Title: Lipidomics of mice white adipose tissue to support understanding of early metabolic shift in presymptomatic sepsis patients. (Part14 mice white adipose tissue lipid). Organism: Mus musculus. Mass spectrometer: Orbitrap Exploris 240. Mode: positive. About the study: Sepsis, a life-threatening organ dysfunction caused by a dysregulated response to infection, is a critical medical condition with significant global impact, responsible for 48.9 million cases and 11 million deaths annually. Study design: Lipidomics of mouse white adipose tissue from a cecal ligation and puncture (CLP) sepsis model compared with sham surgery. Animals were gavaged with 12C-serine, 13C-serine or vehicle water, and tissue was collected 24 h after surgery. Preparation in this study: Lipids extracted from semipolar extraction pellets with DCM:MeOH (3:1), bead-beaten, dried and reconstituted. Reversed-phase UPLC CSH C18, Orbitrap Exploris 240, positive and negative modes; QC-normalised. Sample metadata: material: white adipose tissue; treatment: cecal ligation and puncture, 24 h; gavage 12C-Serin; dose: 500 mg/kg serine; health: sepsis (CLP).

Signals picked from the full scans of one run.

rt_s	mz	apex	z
46	736.354	3.0e6	1
46	250.119	4.8e6	1
46	223.064	2.7e6	-
54	223.064	3.7e6	-
65	297.082	2.1e7	-
65	223.064	1.5e7	-
65	389.112	1.1e7	1
65	299.062	8.8e6	1
65	371.101	6.7e6	1
65	411.094	4.5e6	1
65	298.082	4.5e6	-
65	427.068	3.0e6	1
65	299.078	2.9e6	1
65	434.170	4.9e6	1
65	520.340	3.2e6	1
65	281.051	2.7e6	-
65	225.043	2.5e6	-
80	293.247	9.7e6	1
82	496.340	3.1e6	1
83	291.232	2.9e6	1
83	309.242	1.4e7	1
83	277.216	5.6e6	1
83	279.232	2.8e6	1
83	331.224	2.5e6	1
86	463.131	8.7e7	1
86	371.101	4.3e7	1
86	223.064	3.3e7	-
86	445.120	3.0e7	1
86	529.399	1.9e7	1
86	480.157	1.7e7	1
86	299.062	1.6e7	1
86	298.082	7.8e6	-
86	485.113	7.3e6	1
86	225.043	4.2e6	-
86	225.060	3.0e6	-
86	467.125	2.5e6	1
86	297.082	3.7e7	-
86	508.188	2.9e7	1
86	501.086	6.9e6	1
86	355.070	6.1e6	1
86	299.078	5.0e6	1
86	281.051	4.9e6	-
86	224.062	4.1e6	1
86	522.204	3.6e6	1
86	202.078	3.4e6	1
87	604.363	3.2e6	1
92	311.258	7.9e6	1
92	279.232	2.7e6	1
96	654.332	2.5e6	1
101	739.529	5.1e6	1
101	734.574	4.1e6	1
106	739.529	6.3e6	1
106	734.574	5.4e6	1
106	377.266	3.6e6	1
106	790.637	2.4e6	1
110	382.368	2.6e6	1
111	358.368	2.6e6	1
116	524.371	2.9e6	1
118	221.111	3.4e6	-
121	298.347	4.8e6	1
121	554.176	2.5e8	1
121	371.101	2.1e8	1
121	537.149	6.2e7	1
121	582.207	3.8e7	1
121	519.139	2.1e7	1
121	355.070	1.5e7	1
121	223.064	1.0e7	-
121	575.105	7.8e6	1
121	559.131	6.0e6	1
121	445.120	3.3e6	-
121	297.082	2.9e6	1
121	299.062	2.6e6	1
121	225.043	2.4e6	-
122	596.223	8.2e6	1
123	202.078	8.6e6	1
125	284.331	1.1e7	1
125	691.530	5.6e6	1
131	686.574	9.4e6	1
132	353.266	1.2e7	1
132	745.514	1.1e7	1
132	415.237	6.5e6	1
132	528.404	5.0e6	2
132	515.396	4.9e6	2
132	313.274	2.8e6	1
132	713.512	2.7e6	1
132	771.529	2.7e6	1
133	712.590	3.8e6	1
133	707.503	3.4e6	1
133	690.533	3.1e6	-
133	691.530	1.4e7	1
133	717.545	9.9e6	1
133	733.519	2.3e6	1
135	371.101	1.4e7	1
135	355.070	2.5e6	1
136	440.410	1.0e8	1
139	743.561	6.4e6	1
139	738.605	6.0e6	1
139	379.282	2.4e6	-
143	759.535	3.3e6	1
143	717.545	2.4e6	1
144	379.282	4.2e6	1
144	441.253	2.5e6	1
144	969.731	2.4e6	1
144	214.918	3.6e6	1
144	394.217	2.7e6	1
145	449.152	4.9e6	1
145	683.387	4.2e6	1
145	319.194	3.5e6	1
145	465.125	2.7e6	1
149	526.410	2.5e6	1
165	447.308	3.2e6	1
165	442.353	2.8e6	1
177	628.195	5.9e8	1
177	371.101	5.4e7	1
177	223.064	4.1e7	-
177	656.226	3.7e7	1
177	611.168	3.1e7	1
177	445.120	1.8e7	1
177	593.158	1.6e7	1
177	202.078	1.2e7	1
177	355.070	8.9e6	1
177	670.242	8.6e6	1
177	649.124	7.1e6	1
177	224.063	5.1e6	1
177	389.112	4.0e6	1
177	633.151	3.7e6	1
177	225.061	3.5e6	-
177	241.074	2.5e6	-
178	684.257	2.4e6	1
182	747.592	1.2e7	1
182	763.566	3.8e6	1
182	746.596	2.9e6	-
183	443.268	8.5e6	1
184	214.918	6.6e6	1
184	232.928	2.6e6	1
184	255.944	2.4e6	-
188	461.324	5.7e6	1
191	381.298	4.4e7	1
191	801.576	3.1e7	1
191	557.443	2.6e7	2
191	742.637	2.4e7	1
191	443.268	1.4e7	1
191	736.597	1.2e7	2
191	763.566	9.9e6	1
191	739.606	7.8e6	1
191	791.548	6.0e6	1
191	741.641	5.2e6	-
191	1121.866	4.9e6	1
191	741.092	3.7e6	1
191	359.316	3.1e6	1
191	1037.827	3.1e6	1
191	770.536	3.0e6	1
191	397.272	2.8e6	1
191	341.305	2.8e6	1
191	202.078	2.5e6	-
191	746.595	8.6e6	-
191	762.569	2.4e6	-
192	747.592	3.7e7	1
193	614.143	3.0e6	1
193	533.381	2.9e6	1
194	528.426	2.7e6	1
195	445.120	2.2e7	1
195	522.204	1.8e7	1
195	630.171	2.7e6	1
197	554.176	5.7e6	1
197	519.139	3.7e6	1
197	468.441	6.0e7	1
201	371.316	4.8e6	1
207	723.588	4.9e6	1
207	371.101	4.6e6	1
207	478.178	3.4e6	1
208	362.298	3.6e6	2
208	449.324	2.8e6	1
208	630.172	3.2e6	1
210	470.384	3.3e6	1
211	475.339	3.9e6	1
216	538.145	2.3e7	1
216	521.118	1.9e7	1
218	723.588	4.4e6	1
223	532.391	4.3e6	1
224	540.426	5.1e6	1
226	686.188	7.4e6	-
226	315.093	4.6e6	1
226	703.150	4.2e6	1
226	297.082	3.0e6	-
226	702.214	8.4e8	1
226	730.245	3.1e7	1
226	202.078	1.5e7	1
226	667.177	1.4e7	1
226	758.276	1.3e7	1
226	445.120	1.2e7	1
226	685.187	9.8e6	-
226	723.142	9.5e6	1
226	371.101	8.8e6	1
226	744.262	8.8e6	1
226	223.064	5.8e6	-
226	687.186	5.4e6	1
226	355.070	4.9e6	1
226	707.169	4.3e6	1
226	429.089	3.3e6	1
226	203.086	2.6e6	-
226	716.229	2.6e6	1
227	593.158	4.5e6	-
227	628.195	3.6e6	1
227	594.158	3.5e6	1
238	338.342	4.6e6	1
238	340.394	2.5e6	1
240	410.318	3.5e6	1
248	667.177	4.8e6	1
249	297.279	4.7e6	1
249	704.213	4.1e6	1
250	596.223	6.3e7	1
250	519.139	9.1e6	1
251	503.887	3.3e6	2
263	762.180	7.6e6	1
269	552.197	9.1e6	1
271	424.333	3.2e6	1
272	801.552	7.7e6	1
273	822.482	5.0e6	1
273	829.584	4.3e6	1
275	612.163	3.6e7	1
277	554.442	3.3e6	1
285	552.197	4.7e6	-
287	804.264	2.6e7	1
287	818.281	7.3e6	1
287	797.161	5.9e6	1
287	371.101	3.3e6	1
288	776.232	6.3e8	1
288	202.078	1.7e7	1
288	832.295	1.4e7	1
288	741.195	8.7e6	1
288	203.086	4.1e6	-
288	355.070	3.3e6	1
291	726.530	9.0e6	1
291	670.468	7.7e6	1
297	762.180	1.5e7	1
320	762.180	9.8e6	1
320	790.211	3.2e6	1
327	670.242	6.1e7	1
347	686.182	2.0e7	1
347	742.245	2.4e6	1
355	626.216	1.2e7	1
363	756.554	4.2e6	1
371	878.283	1.8e7	1
371	892.300	5.7e6	1
371	816.213	3.0e6	1
372	850.251	4.5e8	1
372	906.314	1.3e7	1
372	815.215	3.6e6	-
372	851.360	2.4e6	-
373	202.078	9.9e6	1
373	871.180	4.1e6	1
378	626.216	3.0e6	1
381	702.214	9.0e6	1
384	782.569	7.4e6	1
384	754.562	7.2e6	1
384	698.499	5.4e6	1
395	744.260	4.0e6	1
396	723.143	3.8e6	1
396	702.214	3.0e7	1
396	595.137	5.8e6	1
396	707.169	4.0e6	1
396	667.177	2.7e6	1
397	730.245	1.3e7	1
400	759.588	3.9e6	1
403	369.352	2.6e6	1
407	703.575	1.2e7	1
413	806.569	7.8e6	1
424	738.647	5.1e6	1
433	744.260	4.7e7	1
435	732.554	6.7e6	1
436	536.165	8.1e6	1
443	635.465	3.3e6	1
443	630.509	7.7e6	1
443	764.522	3.3e6	1
443	658.541	2.4e6	1
443	651.439	2.4e6	1
445	782.569	1.8e7	1
451	554.478	2.5e6	1
454	760.201	8.6e6	1
455	852.230	4.8e6	1
455	880.262	2.6e6	1
457	808.585	3.8e6	-
460	630.509	3.2e6	1
462	804.264	2.8e6	1
462	758.569	1.1e8	1
462	776.232	7.6e6	1
462	741.195	4.5e6	1
462	780.551	3.1e6	1
471	580.494	2.8e6	1
473	700.234	9.7e6	1
475	784.585	2.1e7	1
475	430.380	9.1e6	1
475	429.373	6.0e6	-
477	740.522	2.4e6	1
486	980.333	9.8e6	1
486	202.078	6.1e6	1
486	966.317	3.7e6	1
486	945.199	2.5e6	1
487	924.270	2.8e8	1
487	850.251	3.4e6	1
488	952.301	1.7e7	1
492	580.494	3.1e6	1
494	852.230	6.0e6	1
494	908.293	3.3e6	1
495	753.613	4.9e7	1
495	752.607	3.4e6	-
495	880.261	3.4e6	1
498	716.523	5.7e6	1
502	748.528	2.9e6	1
510	648.556	3.4e6	1
510	606.509	3.2e7	1
511	611.465	1.4e7	1
511	627.439	8.3e6	1
511	656.525	7.9e6	1
511	634.541	6.0e6	1
511	661.480	3.6e6	1
513	742.538	4.6e6	1
540	660.556	4.1e7	1
540	658.539	3.1e6	1
540	674.572	1.5e7	-
540	688.587	6.5e6	1
541	632.525	3.0e8	1
541	637.480	6.6e7	1
541	653.454	3.1e7	1
541	615.498	1.2e7	1
541	1251.971	7.0e6	1
542	675.575	7.2e6	-
542	202.078	4.0e6	1
543	656.525	7.2e6	1
544	724.527	6.4e6	1
549	834.601	3.1e6	1
557	734.569	1.0e7	1
559	632.525	9.6e6	1
559	637.480	3.9e6	1
559	653.454	2.5e6	1
561	660.557	3.1e6	1
571	710.572	3.4e6	1
573	687.496	5.3e6	1
574	682.541	1.2e7	1
574	703.470	3.7e6	1
575	818.279	3.3e7	1
577	760.585	3.0e7	1
577	610.184	6.6e6	1
577	894.186	2.9e6	-
584	658.541	2.5e6	1
585	632.525	3.7e6	1
587	610.541	2.7e6	1
587	582.509	1.1e7	1
587	587.465	7.8e6	1
591	792.554	2.8e6	1
592	810.601	1.4e7	1
594	894.187	7.7e6	1
594	786.601	6.3e6	1
594	834.220	3.7e6	1
600	604.442	3.6e6	1
601	610.541	4.8e6	1
602	582.509	3.0e7	1
602	624.556	3.0e6	1
602	1151.940	2.8e6	1
602	587.465	1.8e7	1
602	603.438	9.3e6	-
616	808.583	2.5e6	1
617	686.572	4.3e6	1
617	984.236	3.2e6	1
618	786.601	1.3e8	1
618	679.470	5.7e6	-
619	663.496	1.1e7	1
621	658.541	5.9e7	1
622	718.538	3.2e6	-
623	608.525	5.1e8	1
623	613.480	8.0e7	1
623	629.454	3.6e7	1
623	1203.971	1.6e7	1
623	202.078	7.4e6	1
623	1045.204	3.3e6	1
623	1044.203	2.8e6	-
623	573.487	1.9e7	1
623	591.498	1.6e7	1
623	650.572	1.1e7	1
623	337.274	9.3e6	1
623	311.258	7.4e6	-
624	636.556	2.9e7	1
624	634.541	5.0e6	1
624	812.616	3.2e6	1
625	664.587	3.9e6	1
629	774.253	6.5e6	1
630	862.251	3.3e6	1
632	834.220	1.8e7	1
634	1026.320	8.6e6	1
635	1054.351	9.2e6	1
635	684.556	6.9e6	1
635	689.512	3.4e6	1
635	1040.332	3.3e6	1
636	998.289	1.6e8	1
637	768.554	1.0e7	1
638	736.543	6.7e7	1
638	663.454	2.0e7	1
638	708.512	1.6e7	-
638	764.574	3.0e6	1
